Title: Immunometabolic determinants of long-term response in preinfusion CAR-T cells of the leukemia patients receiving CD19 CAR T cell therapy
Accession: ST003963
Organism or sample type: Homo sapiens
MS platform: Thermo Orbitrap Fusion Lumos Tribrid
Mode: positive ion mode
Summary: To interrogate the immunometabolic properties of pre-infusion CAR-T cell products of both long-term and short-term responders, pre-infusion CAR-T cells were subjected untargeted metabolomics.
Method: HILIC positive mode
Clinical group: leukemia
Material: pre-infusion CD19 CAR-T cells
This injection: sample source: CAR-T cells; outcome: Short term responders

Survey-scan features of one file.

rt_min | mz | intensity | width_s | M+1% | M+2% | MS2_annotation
0.54 | 85.0760 | 4.1e6 | 3 | 4 | - |
0.54 | 98.0712 | 3.5e6 | 3 | 6 | - |
0.54 | 83.0603 | 1.5e6 | 5 | - | - |
0.54 | 81.0447 | 1.3e6 | 3 | - | - | C4H5N2+
0.54 | 99.0552 | 1.1e6 | 7 | - | - | C4H7N2O+
0.55 | 113.0709 | 1.6e6 | 4 | 6 | - |
0.57 | 125.1073 | 2.9e6 | 32 | - | - | C7H13N2+
0.57 | 186.2217 | 2.6e6 | 11 | 12 | - | Tributylamine, C12H27N [M+H]+
0.58 | 100.0756 | 2.4e6 | 14 | - | - |
0.60 | 98.0712 | 3.3e6 | 3 | - | - | C4H8N3+
0.62 | 193.0019 | 1.6e6 | 44 | - | - |
0.65 | 74.0964 | 2.2e7 | 3 | - | - |
0.66 | 85.0760 | 3.5e6 | 3 | - | - |
0.66 | 113.0708 | 1.5e6 | 2 | - | - |
0.67 | 98.0712 | 3.1e6 | 3 | - | - | C4H8N3+
0.68 | 74.0964 | 2.5e7 | 8 | 5 | - |
0.72 | 100.0756 | 2.5e6 | 7 | - | - |
0.73 | 85.0760 | 5.4e6 | 5 | 5 | - | C4H9N2+
0.73 | 97.0760 | 2.2e6 | 6 | - | - | C5H9N2+
0.73 | 101.0709 | 1.2e6 | 3 | - | - |
0.74 | 124.0869 | 7.8e6 | 3 | - | - |
0.74 | 98.0712 | 3.3e6 | 5 | - | - |
0.75 | 100.0756 | 2.2e6 | 4 | - | - |
0.75 | 81.0446 | 1.6e6 | 7 | - | - | C4H5N2+
0.78 | 124.0869 | 8.3e6 | 3 | 6 | - |
0.78 | 475.2972 | 1.8e6 | 3 | 31 | - |
0.81 | 621.3105 | 5.0e6 | 4 | 35 | 9 | C33H51O7P2+
0.81 | 638.3367 | 1.3e6 | 4 | 44 | - |
0.83 | 637.3054 | 4.6e7 | 4 | 36 | 8 |
0.83 | 654.3319 | 2.0e7 | 4 | 35 | 7 |
0.83 | 581.2428 | 1.5e6 | 3 | 33 | - |
0.83 | 149.0234 | 1.4e6 | 7 | 8 | - |
0.83 | 710.3942 | 1.4e6 | 4 | 39 | - |
0.83 | 70.8113 | 1.2e6 | 4 | - | - |
0.83 | 392.2879 | 1.1e6 | 7 | - | - |
0.84 | 531.2742 | 4.0e6 | 3 | 39 | 8 |
0.84 | 81.0446 | 1.6e6 | 3 | - | - | C4H5N2+
0.84 | 99.0552 | 1.5e6 | 3 | - | - | C4H7N2O+
0.84 | 97.0760 | 1.4e6 | 13 | - | - | C5H9N2+
0.85 | 251.0469 | 2.2e6 | 3 | 16 | - |
0.85 | 548.3008 | 1.3e6 | 3 | 36 | - |
0.85 | 531.4079 | 1.3e6 | 7 | 35 | - |
0.86 | 576.4106 | 3.3e6 | 3 | 27 | - | C30H58NO9+
0.87 | 399.2507 | 6.0e6 | 3 | 20 | 4 | Tri(butoxyethyl)phosphate, C18H39O7P [M+H]+
0.87 | 124.0869 | 8.8e6 | 3 | - | - |
0.87 | 98.0712 | 3.4e6 | 3 | - | - | C4H8N3+
0.87 | 562.3950 | 1.9e6 | 4 | 31 | - | C29H56NO9+
0.87 | 267.1721 | 1.5e6 | 3 | 15 | 15 |
0.87 | 81.0446 | 1.4e6 | 2 | - | - | C4H5N2+
0.88 | 432.2594 | 3.1e6 | 3 | 23 | - | C21H38NO8+
0.88 | 415.2327 | 1.9e6 | 3 | 25 | - | C21H35O8+
0.89 | 74.0964 | 2.0e7 | 2 | - | - |
0.89 | 391.2844 | 4.3e6 | 6 | - | - |
0.89 | 418.2438 | 3.8e6 | 3 | 22 | - | C20H36NO8+
0.89 | 264.1595 | 1.7e6 | 7 | - | - |
0.89 | 401.2170 | 1.5e6 | 2 | - | - |
0.90 | 338.3419 | 8.8e7 | 3 | 24 | 3 | FA 22:1 amide, C22H43NO [M+H]+
0.90 | 226.1803 | 9.2e6 | 3 | 12 | - |
0.90 | 310.3106 | 3.6e6 | 3 | 21 | - |
0.90 | 244.1908 | 3.1e6 | 3 | 12 | - |
0.90 | 209.1536 | 2.9e6 | 3 | 13 | - |
0.90 | 321.3153 | 2.6e6 | 3 | 27 | - |
0.90 | 380.3315 | 2.3e6 | 9 | 36 | - |
0.90 | 208.1696 | 2.0e6 | 3 | - | - |
0.90 | 665.4996 | 1.8e6 | 2 | 50 | - |
0.90 | 636.4784 | 1.8e6 | 3 | 59 | - |
0.90 | 198.1852 | 1.5e6 | 3 | - | - |
0.90 | 694.5201 | 1.4e6 | 3 | 71 | - |
0.90 | 191.1431 | 1.2e6 | 3 | - | - |
0.90 | 173.1324 | 1.1e6 | 3 | - | - |
0.90 | 459.4238 | 1.1e6 | 6 | - | - |
0.90 | 350.3266 | 1.1e6 | 3 | - | - |
0.91 | 354.3366 | 2.1e7 | 4 | 24 | 3 | C22H44NO2+
0.91 | 395.3630 | 3.0e6 | 2 | 30 | - | C24H47N2O2+
0.91 | 401.3414 | 2.4e6 | 4 | 26 | - |
0.91 | 394.3525 | 1.6e6 | 4 | - | - |
0.91 | 578.4368 | 1.6e6 | 3 | 75 | - |
0.91 | 607.4579 | 1.5e6 | 3 | 104 | - |
0.91 | 212.2009 | 1.5e6 | 4 | - | - |
0.91 | 549.4159 | 1.3e6 | 2 | 67 | - |
0.91 | 377.3260 | 1.2e6 | 4 | - | - |
0.91 | 307.2997 | 1.1e6 | 4 | - | - |
0.92 | 352.3211 | 5.0e7 | 4 | 24 | - | C22H42NO2+
0.92 | 335.2947 | 7.5e6 | 4 | 23 | - |
0.93 | 324.2899 | 3.9e6 | 4 | 22 | - |
0.93 | 326.3055 | 1.4e6 | 4 | 24 | - |
0.93 | 257.0574 | 1.1e6 | 5 | - | - |
0.94 | 228.1959 | 1.8e7 | 5 | 14 | - | C13H26NO2+
0.94 | 242.2116 | 8.0e6 | 3 | 18 | - | C14H28NO2+
0.94 | 430.3892 | 4.9e6 | 6 | 28 | - | C25H52NO4+
0.94 | 319.2997 | 4.6e6 | 4 | 25 | - | C22H39O+
0.94 | 214.1801 | 4.2e6 | 4 | 14 | - |
0.94 | 458.4204 | 3.9e6 | 5 | - | - | C27H56NO4+
0.94 | 213.1134 | 3.7e6 | 6 | 14 | - |
0.94 | 416.3523 | 2.8e6 | 3 | 27 | - |
0.94 | 438.3789 | 2.3e6 | 4 | 22 | - |
0.94 | 334.3106 | 1.7e6 | 8 | 26 | - |
0.94 | 95.0855 | 1.5e6 | 9 | - | - |
0.94 | 376.3056 | 1.4e6 | 3 | 20 | 18 |
0.94 | 424.3634 | 1.2e6 | 3 | 25 | - |
0.94 | 211.1693 | 1.1e6 | 8 | - | - |
0.95 | 336.3263 | 3.5e7 | 3 | 24 | - | C22H42NO+
0.95 | 355.2843 | 2.5e7 | 3 | 24 | 3 | C21H39O4+
0.95 | 390.3214 | 6.1e6 | 3 | 22 | - |
0.95 | 373.2949 | 5.0e6 | 3 | 18 | - |
0.95 | 348.2898 | 2.6e6 | 5 | - | - |
0.95 | 313.2739 | 2.2e6 | 4 | 22 | - |
0.95 | 482.4050 | 2.1e6 | 4 | 30 | - |
0.95 | 396.3316 | 1.3e6 | 4 | - | - |
0.95 | 331.2845 | 1.3e6 | 4 | - | - |
0.96 | 420.3320 | 1.5e6 | 4 | 24 | - |
0.96 | 522.3270 | 1.1e6 | 4 | 28 | - |
0.97 | 91.0541 | 2.9e6 | 2 | 10 | - | C7H7+
0.97 | 308.2950 | 1.9e6 | 4 | 21 | - |
0.97 | 399.3257 | 1.2e6 | 5 | 28 | - |
0.97 | 107.0854 | 1.1e6 | 5 | - | - |
0.97 | 468.3895 | 1.1e6 | 4 | 26 | - |
0.98 | 415.2116 | 1.9e8 | 3 | 26 | 4 |
0.98 | 432.2380 | 5.5e7 | 3 | 26 | 4 |
0.98 | 281.1384 | 7.8e6 | 3 | 20 | - | C15H21O5+
0.98 | 370.3316 | 4.8e6 | 5 | 27 | - | C22H44NO3+
0.98 | 384.3109 | 2.4e6 | 4 | 27 | - |
0.98 | 366.3002 | 2.1e6 | 5 | 25 | - |
0.98 | 397.2009 | 1.9e6 | 3 | 32 | - |
0.98 | 327.2531 | 1.8e6 | 4 | 23 | - |
0.98 | 464.3582 | 1.2e6 | 3 | - | - |
0.98 | 454.3738 | 1.1e6 | 3 | - | - |
0.99 | 240.1806 | 3.3e7 | 3 | 11 | - | C10H22O5 [M+NH4]+
0.99 | 119.0855 | 1.7e7 | 3 | 8 | - |
0.99 | 473.2645 | 6.7e6 | 4 | 28 | 5 |
0.99 | 135.0804 | 4.7e6 | 4 | 11 | - | C9H11O+
0.99 | 223.1541 | 4.3e6 | 3 | 13 | - |
0.99 | 368.3159 | 4.3e6 | 4 | 25 | - | C22H42NO3+
0.99 | 350.3055 | 3.8e6 | 4 | 21 | - |
0.99 | 488.3006 | 3.5e6 | 3 | 33 | - |
0.99 | 437.1935 | 2.5e6 | 4 | 27 | - |
0.99 | 398.3417 | 2.2e6 | 4 | 33 | - |
0.99 | 440.3581 | 1.9e6 | 3 | - | - |
0.99 | 526.4311 | 1.7e6 | 4 | 28 | - |
0.99 | 295.1178 | 1.7e6 | 4 | 19 | - |
0.99 | 460.2692 | 1.6e6 | 3 | 26 | - |
0.99 | 333.2790 | 1.3e6 | 4 | 23 | - |
0.99 | 426.3426 | 1.2e6 | 3 | - | - |
0.99 | 89.0597 | 1.1e6 | 8 | - | - |
1.00 | 387.1803 | 1.8e7 | 2 | 24 | 3 |
1.00 | 124.0869 | 1.3e7 | 3 | 5 | - |
1.00 | 122.0964 | 8.5e6 | 3 | - | - | C8H12N+
1.00 | 404.2067 | 6.7e6 | 2 | 29 | - | C22H30NO6+
1.00 | 85.0760 | 5.1e6 | 2 | - | - |
1.00 | 105.0698 | 2.8e6 | 3 | - | - |
1.00 | 83.0603 | 2.5e6 | 4 | - | - |
1.00 | 113.0709 | 2.4e6 | 3 | - | - |
1.00 | 81.0447 | 2.1e6 | 3 | - | - |
1.00 | 118.0651 | 1.8e6 | 6 | - | - |
1.00 | 99.0552 | 1.8e6 | 3 | - | - |
1.00 | 570.4572 | 1.2e6 | 3 | - | - |
1.00 | 498.3999 | 1.2e6 | 2 | - | - |
1.01 | 387.1931 | 3.3e7 | 2 | 21 | 2 |
1.01 | 284.2068 | 1.5e7 | 2 | 13 | - |
1.01 | 404.2199 | 2.3e6 | 2 | - | - |
1.01 | 372.3471 | 2.2e6 | 2 | - | - |
1.01 | 74.0600 | 2.0e6 | 5 | - | - |
1.01 | 484.3844 | 1.9e6 | 3 | - | - |
1.01 | 123.0804 | 1.7e6 | 11 | - | - |
1.01 | 528.4107 | 1.6e6 | 2 | - | - |
1.01 | 386.3266 | 1.5e6 | 3 | - | - |
1.01 | 445.2465 | 1.4e6 | 3 | - | - |
1.01 | 385.2737 | 1.3e6 | 2 | 34 | - |
1.01 | 171.1491 | 1.2e6 | 2 | - | - |
1.01 | 614.4836 | 1.1e6 | 2 | - | - |
1.02 | 572.4366 | 1.1e6 | 2 | - | - |
1.02 | 415.3418 | 1.1e6 | 2 | - | - |
1.03 | 760.5843 | 5.7e7 | 4 | 45 | 12 | PC 34:1, C42H82NO8P [M+H]+
1.03 | 782.5690 | 4.4e7 | 3 | 48 | - |
1.03 | 758.5691 | 3.7e7 | 3 | 43 | - | C42H81NO8P+
1.03 | 784.5838 | 3.6e7 | 3 | 45 | - |
1.03 | 732.5536 | 3.2e7 | 4 | 43 | 14 |
1.03 | 786.5995 | 3.1e7 | 3 | 44 | 14 | PC 36:2, C44H84NO8P [M+H]+
1.03 | 756.5535 | 6.6e6 | 2 | 52 | - |
1.03 | 706.5377 | 6.4e6 | 3 | 45 | 8 | C38H76NO8P [M+H]+
1.03 | 780.5536 | 5.7e6 | 2 | 55 | - |
1.03 | 730.5382 | 5.0e6 | 2 | 40 | - | C40H77NO8P+
1.03 | 768.5898 | 3.8e6 | 2 | - | - |
1.03 | 746.5690 | 3.7e6 | 2 | 44 | 13 |
1.03 | 704.5218 | 2.7e6 | 3 | 53 | - |
1.03 | 184.0733 | 2.5e6 | 4 | - | - |
1.03 | 772.5848 | 2.2e6 | 3 | 45 | - |
1.03 | 795.6092 | 2.1e6 | 2 | 45 | 19 |
1.03 | 178.2855 | 2.0e6 | 3 | - | - |
1.03 | 754.5380 | 1.9e6 | 2 | 55 | - |
1.03 | 768.5522 | 1.7e6 | 3 | 77 | - |
1.03 | 744.5532 | 1.7e6 | 3 | 46 | - |
1.03 | 766.5368 | 1.7e6 | 3 | 39 | - |
1.03 | 796.5835 | 1.6e6 | 2 | 62 | - |
1.03 | 718.5746 | 1.6e6 | 3 | - | - |
1.03 | 792.5891 | 1.5e6 | 2 | 66 | - |
1.03 | 577.5191 | 1.4e6 | 2 | 37 | - |
1.03 | 718.5374 | 1.4e6 | 3 | 37 | - |
1.03 | 750.5424 | 1.4e6 | 2 | 41 | - |
1.03 | 84.5090 | 1.4e6 | 2 | - | - |
